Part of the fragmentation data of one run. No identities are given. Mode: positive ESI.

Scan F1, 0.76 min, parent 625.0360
- major [20-100%]: 622.0289,623.0317
- moderate [5-20%]: 540.0059,477.9896
- minor [0-5%]: 558.0165,393.9706,541.0097,475.9940,413.9750

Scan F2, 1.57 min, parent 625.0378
- major [20-100%]: 622.0285,623.0311
- moderate [5-20%]: 540.0055,558.0153
- minor [0-5%]: 477.9888,393.9711,475.9921,455.9861,541.0085

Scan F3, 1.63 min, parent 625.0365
- major [20-100%]: 622.0290,623.0321
- moderate [5-20%]: 540.0055,477.9884,558.0177
- minor [0-5%]: 541.0099,475.9933,455.9891,393.9703

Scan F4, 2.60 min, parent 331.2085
- major [20-100%]: 149.0590,331.2089,105.0347
- moderate [5-20%]: 150.0637,214.1312,239.0725,207.9953,209.1542,183.0359,313.2079,205.0088,268.1662,93.9508,118.9987,209.1142,208.9439,218.8699,317.0967,329.3068,224.1169

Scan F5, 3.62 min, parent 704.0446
- major [20-100%]: 644.0082
- moderate [5-20%]: 645.0154,408.8563,482.8877,581.3139,407.1356,497.2091,447.1000,623.0588,458.7085,635.1724,350.9611,558.7244,646.0214,395.8014,184.0692,433.9090

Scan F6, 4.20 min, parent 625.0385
- major [20-100%]: 622.0284,623.0316
- moderate [5-20%]: 540.0054,477.9897
- minor [0-5%]: 541.0099,558.0163,393.9697,475.9932,455.9862

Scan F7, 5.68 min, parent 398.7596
- major [20-100%]: 337.2052
- moderate [5-20%]: 163.0155,124.9971,319.1977,198.9637,331.2153,115.9634,104.1114,295.1909,359.2204,216.9370,338.2086,311.0007,184.0795,372.0337,216.9825,377.2500,326.8679,296.2892,226.8689,181.0272,149.1361,238.1154,253.1442,220.9693,303.0237,162.0167,312.1257

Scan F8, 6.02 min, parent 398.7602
- major [20-100%]: 337.2035,319.1934,184.0715
- moderate [5-20%]: 331.2153,338.2086,163.0160,355.2118,296.2945,313.2043,181.0226,339.1996
- minor [0-5%]: 380.3079,314.2072,329.1976,185.0518,342.2039,339.2345,93.0693,357.2231,157.0719,292.9878,206.0304,332.2133

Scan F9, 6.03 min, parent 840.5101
- major [20-100%]: 780.5464,597.4830,721.4769,146.9829,781.5498,575.5093,184.0741,722.4832
- moderate [5-20%]: 478.3263,598.4843,599.4951,782.5762,836.5918,169.1319,149.1339,189.1201,147.0122,734.7091,240.1491,577.3478,119.0875,185.1175,777.5373,838.5415,236.0256,475.0818,723.4916,435.2939

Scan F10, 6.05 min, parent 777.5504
- major [20-100%]: 721.4739,597.4838,146.9809,184.0708,575.5027,502.3245,598.4842,722.4729
- moderate [5-20%]: 478.3348,185.0740,465.2364,576.5215,164.9904,649.4186,109.1034,596.4729,636.9329,714.8090,503.3325,187.1416,737.4406,95.0801,133.0998,649.9355,637.3314,595.4679,524.3111,675.9082

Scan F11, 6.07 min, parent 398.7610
- major [20-100%]: 337.2031,319.1934,338.2082
- moderate [5-20%]: 163.0149,355.2121,331.2128,184.0712,124.9985,320.2029,313.2097,257.1118,341.1861
- minor [0-5%]: 296.2880,323.1833,191.9619,329.1956,118.9899,216.9801,335.1909,380.2682,163.1445,203.0631,219.9875,165.0055,341.2314

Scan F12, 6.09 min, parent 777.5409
- major [20-100%]: 146.9805,597.4838,575.5038,184.0716,721.4761,598.4868,576.5001
- moderate [5-20%]: 722.4867,502.3270,503.3301,478.3270,777.5312,147.9834,164.9915,86.0974,123.1183,465.2325,385.2660,462.2283,137.1368
- minor [0-5%]: 545.8369,551.3169,263.2332,81.0711,634.2510,84.0855,154.0473,455.7429

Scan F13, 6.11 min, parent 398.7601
- major [20-100%]: 337.2039,319.1943
- moderate [5-20%]: 338.2039,355.2158,163.0106,313.2006,331.2141,356.2220,137.0002
- minor [0-5%]: 181.0204,184.0759,124.9974,296.3043,379.3118,297.2969,180.9558,314.2034,86.0976,162.9451,320.1984

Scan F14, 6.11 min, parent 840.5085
- major [20-100%]: 780.5540,721.4781,184.0703,781.5546,598.4835,146.9792,575.5074,597.4854,722.4777
- moderate [5-20%]: 782.5508,723.4780,502.3215,185.0735,721.6639,599.5025,691.8433,838.4896,164.9949,780.6456,186.0775,161.1422,577.5164,438.2199,837.6074,184.1819,835.5238,317.1868,644.0056

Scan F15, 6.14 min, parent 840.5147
- major [20-100%]: 780.5531,781.5564,597.4844,721.4781,146.9809,184.0729,575.5160,598.4853,722.4830,502.3243,782.5489,723.4767
- moderate [5-20%]: 478.3239,185.0763,726.5504,666.4879,503.3264,722.5767,124.1387,439.1568,725.5549,780.4569,123.1115,437.7394,599.4951,542.4771,257.1260,784.5530

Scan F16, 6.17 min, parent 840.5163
- major [20-100%]: 780.5497,184.0737,781.5562,146.9799,721.4768,597.4907,598.4903,722.4821
- moderate [5-20%]: 576.5021,478.3257,575.5049,502.3348,723.5004,186.0744,774.4029,543.4904,187.0867,838.5110,599.5030,759.9164,164.9884,483.7626,597.5709,782.5669,667.6793,741.0292,542.4918,536.1735

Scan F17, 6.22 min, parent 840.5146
- major [20-100%]: 780.5479,184.0736,781.5571,721.4749,575.5060,597.4827,146.9794,598.4984,599.4886,722.4872
- moderate [5-20%]: 185.0728,502.3319,478.3228,782.5588,576.5002,783.5043,186.0760,95.0837,838.5088,155.0101,286.0321,698.1531,724.4861,344.9803,783.5591,723.4699,109.1017,780.6663

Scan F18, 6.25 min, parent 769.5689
- major [20-100%]: 184.0726
- moderate [5-20%]: 146.9803,185.0731,721.4821,597.4925

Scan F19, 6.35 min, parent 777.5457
- major [20-100%]: 597.4841,721.4769,146.9806,184.0716,575.5018,502.3222,478.3272
- moderate [5-20%]: 722.4832,598.4862,465.2348,576.5083,164.9917,503.3319,777.5351,479.3322
- minor [0-5%]: 443.2576,664.2845,650.9092,596.4605,349.2055,213.0968,123.0814

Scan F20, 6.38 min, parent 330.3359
- major [20-100%]: 330.3333,312.3252
- moderate [5-20%]: 295.1964,149.0621,150.0566,226.9883,313.3038,187.0411,212.0672,106.0836,274.0034
- minor [0-5%]: 190.8530,105.0324,320.9922,246.9916,283.1432

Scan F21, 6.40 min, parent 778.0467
- major [20-100%]: 597.4846,146.9809,721.4745,184.0732,575.5034,502.3299,722.4779,598.4861,576.5091
- moderate [5-20%]: 478.3285,465.2302,503.3332,479.3285,595.4673,123.1170
- minor [0-5%]: 164.9923,163.0131,109.1015,239.2357,490.2744,478.2578,524.3134,649.4222,104.1075,500.3157,573.4926,665.2689,124.9984

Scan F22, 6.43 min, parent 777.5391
- major [20-100%]: 597.4847,146.9812,721.4778,575.5043,184.0716,502.3311,478.3274,598.4863
- moderate [5-20%]: 722.4780,576.4998,503.3333,465.2327,649.9221,164.9904,777.5449,574.4897
- minor [0-5%]: 263.2378,479.3301,124.9982,649.4304,719.4672,123.1150,86.0955,444.2161,95.0838,595.4719

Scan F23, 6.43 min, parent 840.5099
- major [20-100%]: 184.0731,780.5490,781.5540,146.9810,597.4818,721.4723,722.4870
- moderate [5-20%]: 575.5056,598.4938,782.5608,185.0746,502.3284,86.0977,778.5095,666.4750,723.4803,577.5079,479.3327,777.5006,667.4733,783.5588,478.3284,838.5048,296.0131
- minor [0-5%]: 599.4942,840.5059,542.4974,175.1111

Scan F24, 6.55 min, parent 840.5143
- major [20-100%]: 184.0722,780.5507,597.4840,721.4731,146.9809,781.5441,185.0755
- moderate [5-20%]: 722.4731,598.4884,782.5546,478.3294,836.6009,186.0762,164.9892,502.3282,666.4811,725.5541,575.4958,575.5283,838.4991,503.3387,335.1632,599.4917,723.4860
- minor [0-5%]: 778.5330,121.1078,778.5008,539.3304

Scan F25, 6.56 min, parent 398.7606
- major [20-100%]: 337.2031,296.2924,319.1928
- moderate [5-20%]: 163.0141,331.2144,338.2080,355.2131,184.0714,256.0012,313.2027,297.2966,356.2158,216.9776
- minor [0-5%]: 339.2092,124.9974,86.0965,320.1932,332.2242,335.1888

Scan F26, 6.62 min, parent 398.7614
- major [20-100%]: 337.2040,319.1937,163.0152,355.2130,296.2938,338.2087
- moderate [5-20%]: 331.2151,216.9777,184.0741,124.9999,320.1959,313.2026
- minor [0-5%]: 86.0977,332.2188,181.0236,356.2147,295.1963,135.0060,224.1092,335.1864,341.2056,154.9430,109.1029

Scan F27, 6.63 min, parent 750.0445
- major [20-100%]: 184.0723,502.3245,542.4969,478.3257
- moderate [5-20%]: 750.0484,575.4911,520.5080,666.4802,503.3307,185.0753,667.4762,364.0361,462.2257,264.2637,443.2524,664.2543,622.9446,86.0993,213.0132,721.4645,111.1161,682.4488,146.9813,611.5392,283.3116,201.1253,597.4776,725.5829

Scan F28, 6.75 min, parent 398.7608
- major [20-100%]: 337.2032,319.1920,355.2145
- moderate [5-20%]: 338.2060,163.0137,184.0724,124.9988,331.2133,296.2937,256.0007,313.2086,356.2179,320.1957,283.2612,181.0254,98.9855
- minor [0-5%]: 216.9803,295.1930,180.9573,339.2099,110.9769,104.1074

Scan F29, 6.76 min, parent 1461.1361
- major [20-100%]: 184.0727,758.5709
- moderate [5-20%]: 703.5740,1461.1316,704.5718,780.5546,185.0727,759.5753
- minor [0-5%]: 725.5616,204.0881,781.5403,705.5743

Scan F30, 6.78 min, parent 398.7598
- major [20-100%]: 337.2032,319.1919,355.2174,338.2052,331.2152
- moderate [5-20%]: 184.0722,296.2939,163.0161,124.9988,313.2044,320.1949,86.0991
- minor [0-5%]: 356.2140,295.1953,190.9620,181.0259,258.0377,349.2296

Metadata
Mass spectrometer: impact
Study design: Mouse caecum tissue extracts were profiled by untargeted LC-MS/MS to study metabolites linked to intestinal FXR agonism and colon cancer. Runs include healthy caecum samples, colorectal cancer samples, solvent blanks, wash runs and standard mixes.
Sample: method: C18 RP-UHPLC, Bruker Maxis Impact, positive ESI; run type: blank
Dataset: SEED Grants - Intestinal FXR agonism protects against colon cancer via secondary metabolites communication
